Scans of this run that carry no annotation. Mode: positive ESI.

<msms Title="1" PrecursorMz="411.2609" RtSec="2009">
<masses>125.1309 175.0129 217.0147 231.0748 287.1364 299.1384 327.0735 355.1983 369.1197 411.2628</masses>
<heights>8 46 13 100 2 3 12 78 13 18</heights>
</msms>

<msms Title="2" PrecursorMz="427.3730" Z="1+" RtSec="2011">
<masses>95.0843 101.0584 111.0426 117.9212 129.0529 144.0977 164.9180 325.4024 427.3721</masses>
<heights>5 74 100 3 40 2 3 3 5</heights>
</msms>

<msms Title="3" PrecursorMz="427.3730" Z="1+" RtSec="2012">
<masses>111.0251 128.9762 141.1084 269.1104 287.1756 315.2582 367.3452 409.2558 410.2825 418.7731</masses>
<heights>4 13 3 100 26 3 3 7 5 2</heights>
</msms>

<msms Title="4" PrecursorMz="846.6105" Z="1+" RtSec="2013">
<masses>184.0145 506.3177 510.2901 605.6084 661.7513 663.5763 686.6235 716.4036 757.6270 759.6326 787.5165 802.4830 803.7809 810.6406 814.6548 826.6327 828.6410 829.6788</masses>
<heights>4 4 5 3 79 6 4 4 5 11 29 4 6 17 7 4 100 6</heights>
</msms>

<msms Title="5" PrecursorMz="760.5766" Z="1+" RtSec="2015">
<masses>183.9537 185.0879 281.0340 282.1441 283.0442 417.3186 482.3784 485.4157 504.2981 505.1010 547.4189 575.5745 610.5511 617.4463 659.7281 724.4034 742.5924 743.5762</masses>
<heights>100 3 5 2 2 5 3 3 4 5 9 11 3 53 2 2 45 85</heights>
</msms>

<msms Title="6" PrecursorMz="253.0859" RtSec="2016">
<masses>95.0845 108.9252 109.0999 116.9665 126.9356 132.9613 150.9544 150.9719 168.9819 192.9998 195.0334 211.0277 217.1921 229.9205 235.1270 235.1661 235.2001 239.9161</masses>
<heights>8 46 6 29 11 17 11 6 100 21 33 16 7 52 7 9 7 14</heights>
</msms>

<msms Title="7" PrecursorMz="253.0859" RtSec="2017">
<masses>123.1137 125.1251 137.0938 139.0784 151.0136 165.1885 169.0233 177.0614 183.1271 193.0111 194.9956 196.2200 197.2169 207.1995 210.9800 217.2073 235.2096 236.1798</masses>
<heights>4 7 4 4 5 4 3 8 4 30 100 4 5 15 71 19 86 5</heights>
</msms>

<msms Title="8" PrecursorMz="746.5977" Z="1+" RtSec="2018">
<masses>184.0491 203.1449 219.2194 220.2370 339.2593 502.5811 520.3596 547.4164 560.5706 561.6433 605.5978 659.4874 661.4900 688.5945 690.5121 728.5033 729.3840 746.5870</masses>
<heights>100 3 19 7 3 5 4 8 3 3 20 3 5 4 6 58 22 13</heights>
</msms>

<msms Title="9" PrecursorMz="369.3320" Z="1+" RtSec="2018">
<masses>95.0845 97.1003 109.1000 123.1151 135.1150 147.1148 149.0427 161.1304 175.1467 189.1610 193.0174 203.1778 243.2077 281.0478 299.0567 324.3219 327.0736 351.2626</masses>
<heights>7 2 7 5 6 6 14 5 3 2 3 3 3 4 6 85 100 2</heights>
</msms>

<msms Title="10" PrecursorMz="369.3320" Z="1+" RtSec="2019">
<masses>85.0424 161.1758 229.2154 243.2016 257.1951 267.2497 281.0591 285.3375 309.2039 309.9983 311.1039 324.3820 325.2547 327.0577 333.2871 339.3795 351.2215 352.2929</masses>
<heights>100 12 10 20 10 100 33 57 26 9 14 60 13 61 9 54 90 21</heights>
</msms>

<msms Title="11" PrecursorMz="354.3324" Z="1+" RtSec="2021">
<masses>95.0842 103.0740 109.1001 119.0685 123.1155 163.1305 266.9959 285.0057 330.9151 354.3322</masses>
<heights>4 100 2 6 2 5 5 23 4 65</heights>
</msms>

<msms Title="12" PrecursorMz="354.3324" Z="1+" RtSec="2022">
<masses>103.0207 175.0194 183.1520 211.2440 215.2165 220.1451 237.0977 254.2885 266.9778 291.2199 294.3105 295.1438 296.1541 310.1161 318.3264 319.3094 336.2168 337.2378</masses>
<heights>98 94 4 6 4 5 5 4 12 12 6 5 4 25 4 11 50 100</heights>
</msms>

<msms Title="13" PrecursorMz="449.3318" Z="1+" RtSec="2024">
<masses>153.0076 247.3053 353.0404 361.9206 372.8259 375.3794 385.1201 386.0026 387.2509 389.2943 391.4021 403.3904 404.3755 417.2654 431.3077 432.1621 432.9577 440.3740</masses>
<heights>8 11 9 12 13 28 12 12 12 31 15 9 21 9 100 23 9 9</heights>
</msms>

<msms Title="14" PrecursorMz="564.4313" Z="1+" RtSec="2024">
<masses>104.1057 124.9980 133.0843 184.0707 564.4306</masses>
<heights>100 3 2 18 38</heights>
</msms>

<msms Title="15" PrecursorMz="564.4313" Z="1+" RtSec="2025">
<masses>270.2607 422.9199 461.4420 477.3485 478.3432 479.4444 480.2545 487.5088 501.3072 503.2762 504.3270 505.4966 509.3391 518.7440 521.2520 529.3925 546.4239 547.3950</masses>
<heights>4 3 4 13 3 5 4 6 5 10 11 9 4 3 5 7 32 100</heights>
</msms>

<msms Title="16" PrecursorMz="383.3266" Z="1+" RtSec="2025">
<masses>95.0843 109.0998 123.1152 145.0992 147.1147 157.0989 159.1143 171.1143 175.1093 177.1248 189.1244 213.1604 239.1757 253.1911 271.2019 325.2845 365.3148 383.3256</masses>
<heights>5 4 2 3 2 4 4 2 11 2 3 2 2 3 3 2 27 100</heights>
</msms>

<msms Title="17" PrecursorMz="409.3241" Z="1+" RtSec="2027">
<masses>109.1297 165.1563 255.2127 265.0459 281.2326 297.1879 321.2992 324.0971 327.0820 349.2197 350.1017 351.1530 367.1199 368.2391 381.2715 391.3075 392.3859 409.3232</masses>
<heights>2 2 2 2 2 2 2 3 3 11 2 3 6 3 2 32 6 100</heights>
</msms>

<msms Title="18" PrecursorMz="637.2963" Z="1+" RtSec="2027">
<masses>147.1147 184.0705 239.0431 295.1056 337.0188 393.0808 469.1109 525.1720 581.2341</masses>
<heights>13 8 9 5 64 66 22 91 100</heights>
</msms>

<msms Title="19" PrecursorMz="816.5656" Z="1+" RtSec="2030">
<masses>183.9697 464.2357 464.9228 480.6752 482.3993 518.4805 620.6576 631.6067 636.5251 657.6389 675.6000 718.4539 754.3093 757.4939 780.5303 785.7603 798.5983 799.6018</masses>
<heights>19 5 2 3 15 3 4 10 7 2 6 3 2 7 8 3 100 4</heights>
</msms>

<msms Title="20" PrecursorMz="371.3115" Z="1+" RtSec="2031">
<masses>101.0585 111.0426 116.9665 118.9821 129.0529 147.0631 159.0128 192.8944 195.0332 268.9465 285.0052 310.9926 325.3249 329.0027</masses>
<heights>38 82 22 2 77 13 2 2 100 6 3 7 6 4</heights>
</msms>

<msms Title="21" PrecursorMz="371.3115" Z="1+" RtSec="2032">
<masses>111.0046 128.9897 146.9936 241.0833 259.1258 329.0599 353.2333 355.0339</masses>
<heights>3 22 22 28 100 3 2 7</heights>
</msms>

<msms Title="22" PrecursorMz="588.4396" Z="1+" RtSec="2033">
<masses>101.0585 111.0427 115.0738 129.0531 157.1203 171.1357 201.1092 313.2331</masses>
<heights>10 16 3 11 4 3 24 100</heights>
</msms>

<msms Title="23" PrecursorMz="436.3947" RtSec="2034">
<masses>98.9829 100.9867 124.9978 149.0342 155.9350 184.0707 208.9498 210.9473 211.9510 212.9436 322.9138</masses>
<heights>100 2 2 2 2 3 4 22 2 13 2</heights>
</msms>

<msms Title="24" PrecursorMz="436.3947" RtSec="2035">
<masses>123.1562 210.9363 212.9175 293.3504 321.9802 322.9457 323.9818 324.9345 325.9365 326.9497 350.8836 376.3013 391.2033 392.2364 393.1172 418.4312 419.4033 424.9135</masses>
<heights>5 5 8 4 9 37 29 36 11 8 7 10 100 7 5 29 28 7</heights>
</msms>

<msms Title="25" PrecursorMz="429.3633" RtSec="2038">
<masses>98.9830 149.0427 208.9502 318.9178 341.0131 359.0238 361.9584 370.9574 371.9525</masses>
<heights>100 4 59 10 10 14 3 7 4</heights>
</msms>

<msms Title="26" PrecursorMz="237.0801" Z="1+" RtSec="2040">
<masses>116.9666 134.9769 152.9872 195.0334 237.0804</masses>
<heights>97 11 3 100 5</heights>
</msms>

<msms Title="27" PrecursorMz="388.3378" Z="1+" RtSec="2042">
<masses>164.9497 230.0633 245.1442 255.9789 302.8557 304.0540 328.0212 330.1874 342.1903 343.3204 346.1646 347.1027 353.3434 358.0757 360.3181 370.2567 371.2846 379.8741</masses>
<heights>3 2 2 3 4 3 6 9 7 3 3 3 4 3 3 21 100 4</heights>
</msms>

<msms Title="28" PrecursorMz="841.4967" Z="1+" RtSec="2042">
<masses>106.9369 184.0707 185.0737 191.0135 207.9951 289.3582 557.8742 634.5768 656.5690 658.5075 708.8260 782.5345</masses>
<heights>2 100 16 2 18 2 2 4 3 3 2 3</heights>
</msms>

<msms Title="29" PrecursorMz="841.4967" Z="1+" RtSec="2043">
<masses>184.1192 207.9617 547.1501 581.5938 634.0035 655.6748 656.6608 705.4945 739.6503 754.4501 778.3820 782.6876 783.8661 797.6383 805.6760 823.6809 824.6976 832.6807</masses>
<heights>10 21 10 36 12 11 19 16 13 33 10 45 10 8 12 100 13 10</heights>
</msms>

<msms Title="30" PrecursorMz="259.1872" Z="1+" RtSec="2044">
<masses>85.1001 129.0889 147.0391 151.1072 159.1055 199.1931 200.8696 210.1559 213.2547 215.2506 217.0814 224.2298 227.2419 229.2624 231.2513 239.2270 241.1686 242.1192</masses>
<heights>3 29 95 9 6 14 3 6 11 10 8 4 12 8 3 3 100 17</heights>
</msms>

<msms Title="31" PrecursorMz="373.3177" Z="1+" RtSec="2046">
<masses>129.0977 130.0957 131.0768 147.1141 148.1616 149.1147 187.1701 241.1382 242.2522 243.2235 245.1698 259.2453 260.2834 261.1969 313.2874 355.3751 356.1064 357.1229</masses>
<heights>28 16 18 15 19 15 11 15 21 33 11 21 47 100 15 20 13 22</heights>
</msms>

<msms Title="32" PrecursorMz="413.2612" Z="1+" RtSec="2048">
<masses>129.0426 167.1590 184.9445 189.0362 255.2216 269.2368 273.1685 301.1367 302.2301 313.1976 329.2567 353.2588 355.3348 357.2686 367.0830 377.1726 395.2719 396.2768</masses>
<heights>8 4 6 5 25 25 48 100 5 16 9 15 4 9 5 5 36 9</heights>
</msms>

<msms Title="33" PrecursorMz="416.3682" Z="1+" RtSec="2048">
<masses>119.0839 296.3269 298.3426</masses>
<heights>100 27 5</heights>
</msms>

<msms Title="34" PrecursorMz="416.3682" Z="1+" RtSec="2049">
<masses>119.0906 297.2145 371.2708 398.1886 399.2406 407.8766</masses>
<heights>3 3 100 11 11 6</heights>
</msms>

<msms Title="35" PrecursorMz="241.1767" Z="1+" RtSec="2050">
<masses>99.0737 105.0763 108.9937 111.0319 123.0948 135.1324 140.1058 159.0922 179.2076 181.0038 182.0296 195.2511 197.2531 205.2157 209.0834 222.1217 223.1624 224.1587</masses>
<heights>4 4 10 8 2 6 3 3 4 23 9 9 3 34 2 3 100 9</heights>
</msms>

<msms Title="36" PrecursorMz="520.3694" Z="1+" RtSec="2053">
<masses>348.3853 366.3393 502.3731 503.3154</masses>
<heights>4 31 100 16</heights>
</msms>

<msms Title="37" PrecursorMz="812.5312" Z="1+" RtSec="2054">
<masses>184.1116 207.9602 605.5566 627.6168 629.4467 645.5549 671.5076 692.5771 711.6559 714.6907 725.5231 752.8584 753.5615 756.3572 768.4861 791.9733 794.5916 795.5623</masses>
<heights>14 97 100 81 13 11 10 9 11 73 93 10 24 10 11 7 36 13</heights>
</msms>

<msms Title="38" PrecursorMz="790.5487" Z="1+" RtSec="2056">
<masses>184.0979 505.4619 514.2964 515.4060 540.4309 572.2939 591.5075 605.5920 661.4341 670.5057 674.3021 731.5807 747.4760 758.4559 759.5895 772.5372 773.5863 780.9919</masses>
<heights>4 5 4 10 7 6 14 100 4 6 9 16 9 16 5 30 18 5</heights>
</msms>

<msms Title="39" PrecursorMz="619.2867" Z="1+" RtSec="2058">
<masses>361.1384 417.2727 473.3492 507.1446 533.2031 563.2861 589.3260 601.4423</masses>
<heights>6 9 4 10 3 64 100 3</heights>
</msms>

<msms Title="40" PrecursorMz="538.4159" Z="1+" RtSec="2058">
<masses>104.1057 124.9982 167.9773 184.0706 477.2645 538.4150</masses>
<heights>100 3 2 18 2 40</heights>
</msms>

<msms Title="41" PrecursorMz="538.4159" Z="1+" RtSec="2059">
<masses>184.0922 269.1600 281.1058 283.1689 453.2029 454.1088 460.3667 464.1357 477.4402 478.2629 479.4633 480.3493 495.3467 505.2047 506.2355 520.6072 521.2625 522.0850</masses>
<heights>4 4 8 9 6 4 7 4 20 8 4 7 6 36 3 66 100 8</heights>
</msms>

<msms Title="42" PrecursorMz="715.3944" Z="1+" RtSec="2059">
<masses>184.0705 547.2081 603.2700 659.3315 715.3938</masses>
<heights>3 17 100 77 58</heights>
</msms>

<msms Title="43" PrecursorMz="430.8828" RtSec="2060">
<masses>98.0952 98.9830 116.1055 156.1361 174.1465 175.1499 208.9503 210.9472 297.2748 298.2783 311.2903 412.3734</masses>
<heights>3 100 4 9 50 4 14 6 50 9 9 3</heights>
</msms>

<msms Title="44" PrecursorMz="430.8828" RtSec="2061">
<masses>174.0978 175.1191 208.8943 210.9159 297.2816 298.3025 311.3672 318.9312 320.9058 373.0085 412.3039 413.3090</masses>
<heights>12 2 9 5 42 8 9 52 100 2 6 5</heights>
</msms>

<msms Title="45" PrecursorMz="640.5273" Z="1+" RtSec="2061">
<masses>97.1002 111.1160 117.0890 119.9721 133.0841 159.0784 177.1094 222.8045 231.0744 240.1557 283.2616 396.2641 520.0463 548.5341 583.2371 584.2488</masses>
<heights>8 4 9 3 100 11 21 3 3 8 4 3 3 3 3 7</heights>
</msms>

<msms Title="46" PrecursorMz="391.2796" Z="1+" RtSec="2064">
<masses>71.0826 113.0645 148.9341 166.9838 260.9675 279.0736</masses>
<heights>6 26 85 16 27 100</heights>
</msms>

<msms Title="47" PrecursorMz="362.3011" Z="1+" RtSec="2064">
<masses>91.0531 93.0689 95.0841 105.0683 107.0840 109.0998 119.0840 121.0997 131.0844 133.0995 135.1148 147.1147 149.1299 159.1161 161.1299 271.9602 322.8474 362.2986</masses>
<heights>54 58 100 44 52 69 95 66 49 44 60 68 35 29 48 45 79 50</heights>
</msms>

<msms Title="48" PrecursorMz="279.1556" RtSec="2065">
<masses>95.0842 123.0784 123.1140 135.1148 149.0212 161.1292 179.0318 243.2111 261.2166</masses>
<heights>19 8 8 11 100 9 10 8 17</heights>
</msms>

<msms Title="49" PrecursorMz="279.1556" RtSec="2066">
<masses>95.1074 133.0477 147.0581 148.9740 151.1862 163.2070 166.9387 175.0716 177.1031 205.0416 218.9763 221.1406 233.1197 235.2656 236.1617 251.2669 261.1758 262.0231</masses>
<heights>4 5 4 24 4 6 22 7 8 100 4 7 3 5 5 11 47 6</heights>
</msms>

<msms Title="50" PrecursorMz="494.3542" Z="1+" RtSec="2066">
<masses>155.0082 322.3421 340.3525 420.3175 476.3422 494.3523</masses>
<heights>5 100 43 13 19 20</heights>
</msms>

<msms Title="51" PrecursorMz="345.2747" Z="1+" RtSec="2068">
<masses>135.0661 161.0774 163.2126 175.1468 189.1280 203.1734 217.2007 223.2137 229.2430 235.1612 263.1674 271.2750 285.1554 289.2926 295.2122 303.1837 313.2627 327.2276</masses>
<heights>10 13 11 18 27 33 13 16 10 13 26 10 26 10 29 13 100 15</heights>
</msms>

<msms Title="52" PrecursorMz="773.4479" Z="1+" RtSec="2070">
<masses>184.0654 185.0321 434.0915 517.1132 569.3049 638.3704 659.5239 688.2455 691.2926 700.2850 714.9128 715.8527 730.4788 754.9591 756.0342 756.7507 764.6421 765.4103</masses>
<heights>63 17 42 14 15 19 20 15 18 21 34 23 19 17 100 30 23 25</heights>
</msms>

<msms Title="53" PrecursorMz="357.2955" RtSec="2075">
<masses>115.0374 133.0473 227.9223 267.9638 279.9542 287.0028 298.8418 316.8537 317.8549 326.8494 339.0089</masses>
<heights>27 2 6 40 2 8 6 100 3 25 2</heights>
</msms>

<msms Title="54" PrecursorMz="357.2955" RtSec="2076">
<masses>87.0880 113.1008 115.1002 132.9850 227.1895 245.1041 257.1754 268.2195 272.0069 283.2097 297.2478 298.2480 301.1345 315.1512 321.2608 339.2118 340.1009 348.7740</masses>
<heights>5 9 41 21 17 100 6 4 4 9 7 4 3 8 5 23 8 3</heights>
</msms>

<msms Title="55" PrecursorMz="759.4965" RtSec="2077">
<masses>183.9844 185.0464 219.0959 281.0229 282.0936 429.2221 430.1404 503.1051 504.1245 505.1355 521.4446 605.7115 630.3633 675.2135 685.9248 686.5511 741.6952 742.4941</masses>
<heights>42 9 100 19 16 10 10 9 20 10 10 21 8 9 8 9 37 62</heights>
</msms>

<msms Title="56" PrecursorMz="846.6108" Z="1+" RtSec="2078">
<masses>184.0749 510.4519 562.2456 565.0824 639.6587 648.4552 661.6613 664.5469 745.4321 748.4269 759.5026 787.7081 792.5908 802.5555 810.6833 814.5522 828.6444 829.8483</masses>
<heights>9 6 5 5 5 6 53 4 4 6 5 30 4 5 20 5 100 5</heights>
</msms>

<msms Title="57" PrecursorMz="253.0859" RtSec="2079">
<masses>95.0843 108.9250 109.0997 116.9664 123.1150 126.9350 132.9612 150.9535 150.9723 168.9815 193.0000 195.0329 196.1669 211.0268 217.1908 229.9203 235.2010 239.9151</masses>
<heights>6 53 7 36 6 11 21 14 6 100 22 33 6 14 5 70 7 19</heights>
</msms>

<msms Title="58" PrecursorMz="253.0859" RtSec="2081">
<masses>151.0426 153.1140 169.0555 174.8858 177.0421 189.0953 191.1358 192.9486 195.0085 196.0262 207.2327 209.1674 210.0279 210.9832 217.1331 225.2337 235.1472 236.1492</masses>
<heights>6 4 8 4 5 3 3 36 100 2 9 4 4 72 13 5 82 5</heights>
</msms>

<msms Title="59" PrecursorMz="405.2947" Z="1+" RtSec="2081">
<masses>97.0999 106.8650 149.0211 207.7840 215.2529 229.9199 300.7640 365.8928 402.0949</masses>
<heights>6 4 100 5 4 7 5 15 5</heights>
</msms>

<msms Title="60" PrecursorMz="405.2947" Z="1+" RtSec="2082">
<masses>71.0996 85.0376 113.0938 127.1243 148.9684 247.0961 261.0744 265.0772 275.2056 279.1187 289.2027 293.1637 307.2673 345.2354 347.3189 362.9688 387.3183 388.3573</masses>
<heights>13 23 48 53 13 24 97 11 45 34 11 38 11 12 10 13 100 14</heights>
</msms>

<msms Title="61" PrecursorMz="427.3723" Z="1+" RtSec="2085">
<masses>101.0584 111.0425 129.0527 233.7307 301.1381 315.1493 318.3000 374.2258</masses>
<heights>74 100 37 2 6 5 3 2</heights>
</msms>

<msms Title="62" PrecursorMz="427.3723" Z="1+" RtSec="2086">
<masses>111.0715 129.0574 141.1306 269.1661 287.1993 315.2706 367.1960 409.3189 410.3672</masses>
<heights>4 12 2 100 26 2 4 7 5</heights>
</msms>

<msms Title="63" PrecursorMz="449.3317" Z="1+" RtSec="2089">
<masses>143.0645 217.2775 237.1372 319.2906 321.2799 361.0580 367.2346 375.4588 389.1078 391.1220 393.1140 405.2424 407.1311 413.1221 431.3378 432.1704 433.0227 433.9386</masses>
<heights>7 8 6 8 7 8 8 9 20 9 18 21 17 13 100 37 14 15</heights>
</msms>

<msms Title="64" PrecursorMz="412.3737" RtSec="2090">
<masses>123.1155 255.2282 272.2548 312.2856 356.3111 412.3734</masses>
<heights>1 6 9 35 2 100</heights>
</msms>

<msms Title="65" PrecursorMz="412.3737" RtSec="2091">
<masses>255.2104 272.2308 301.1570 312.2561 313.1626 356.3225 394.3078 395.3014</masses>
<heights>11 16 4 100 3 8 5 7</heights>
</msms>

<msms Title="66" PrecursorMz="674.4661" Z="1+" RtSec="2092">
<masses>184.0708 521.5371 531.5223 589.1576 614.5634 615.5180 616.5098 631.8662 639.5087 656.3713 657.5248</masses>
<heights>100 2 4 3 4 3 3 2 4 10 20</heights>
</msms>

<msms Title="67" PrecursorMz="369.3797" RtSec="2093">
<masses>85.0579 149.1195 161.1154 189.1757 203.1764 233.2660 243.1695 257.1481 259.2703 281.0627 287.1345 309.1069 313.2074 324.3339 325.3365 327.1464 351.2202 352.3232</masses>
<heights>13 6 7 6 7 12 14 8 9 12 8 6 7 100 10 29 26 5</heights>
</msms>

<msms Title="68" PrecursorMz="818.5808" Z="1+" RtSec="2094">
<masses>183.9631 421.2899 427.3259 482.3124 580.4939 620.5120 633.6613 635.5476 646.4327 678.1436 731.5831 759.4943 764.5333 775.6003 782.6780 800.5931 801.6163 807.1476</masses>
<heights>15 8 4 94 21 8 20 7 5 4 5 26 6 5 22 100 28 5</heights>
</msms>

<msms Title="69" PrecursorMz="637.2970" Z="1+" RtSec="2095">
<masses>147.1148 184.0705 337.0186 393.0807 469.1109 525.1718 581.2341 637.2959</masses>
<heights>2 8 12 21 8 50 100 12</heights>
</msms>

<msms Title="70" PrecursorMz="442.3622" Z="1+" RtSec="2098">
<masses>257.0093 269.2816 270.2613 284.2679 302.3473 309.2361 312.7653 316.2251 330.3364 357.2223 367.8864 369.0153 382.2146 383.3237 397.3767 406.3530 424.3589 425.3079</masses>
<heights>9 9 9 15 9 10 10 11 8 14 8 24 28 9 12 14 45 100</heights>
</msms>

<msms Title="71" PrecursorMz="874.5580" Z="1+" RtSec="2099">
<masses>564.8044 590.1207 592.6728 653.5471 689.7356 754.6300 760.4142 787.5560 789.2432 790.4869 814.6327 815.5962 838.7041 856.6991 857.5573 858.1962 859.4783 865.4100</masses>
<heights>6 10 7 5 100 13 5 63 7 6 9 20 8 74 11 8 6 8</heights>
</msms>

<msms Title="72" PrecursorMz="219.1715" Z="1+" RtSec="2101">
<masses>121.0381 135.0791 145.1004 149.1928 159.0525 160.0919 162.1860 163.0695 177.0016 191.1504 199.1156 201.2032 202.0286</masses>
<heights>22 4 62 8 29 13 10 100 6 19 14 65 9</heights>
</msms>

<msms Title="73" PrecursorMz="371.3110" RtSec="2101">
<masses>111.0425 116.9665 129.0528 159.0126 195.0332 268.9461 310.9925 325.3249 329.0028 353.0390 355.0648</masses>
<heights>5 14 5 3 100 7 9 9 10 4 3</heights>
</msms>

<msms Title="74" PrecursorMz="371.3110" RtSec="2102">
<masses>110.9794 128.9644 146.9736 194.9626 241.0474 259.1043 294.9865 311.1865 325.3020 328.9697 353.1108 354.2919 355.0209</masses>
<heights>3 19 18 4 23 100 3 2 3 14 10 2 24</heights>
</msms>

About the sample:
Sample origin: Homo sapiens
Instrument: LTQ Orbitrap Velos
Preparation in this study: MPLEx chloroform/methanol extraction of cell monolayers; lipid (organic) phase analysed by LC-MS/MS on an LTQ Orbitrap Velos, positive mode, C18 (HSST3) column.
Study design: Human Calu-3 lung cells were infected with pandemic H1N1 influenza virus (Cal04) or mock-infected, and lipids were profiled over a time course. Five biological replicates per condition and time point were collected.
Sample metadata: material: cultured lung cells, lipid extract; strain: Calu-3; method: lipidomics LC-MS/MS, positive mode, C18 column, LTQ Orbitrap Velos; extract: MPLEx chloroform/methanol, organic phase (lipids); treatment: pandemic H1N1 influenza virus (Cal04); time: 7 h
Project: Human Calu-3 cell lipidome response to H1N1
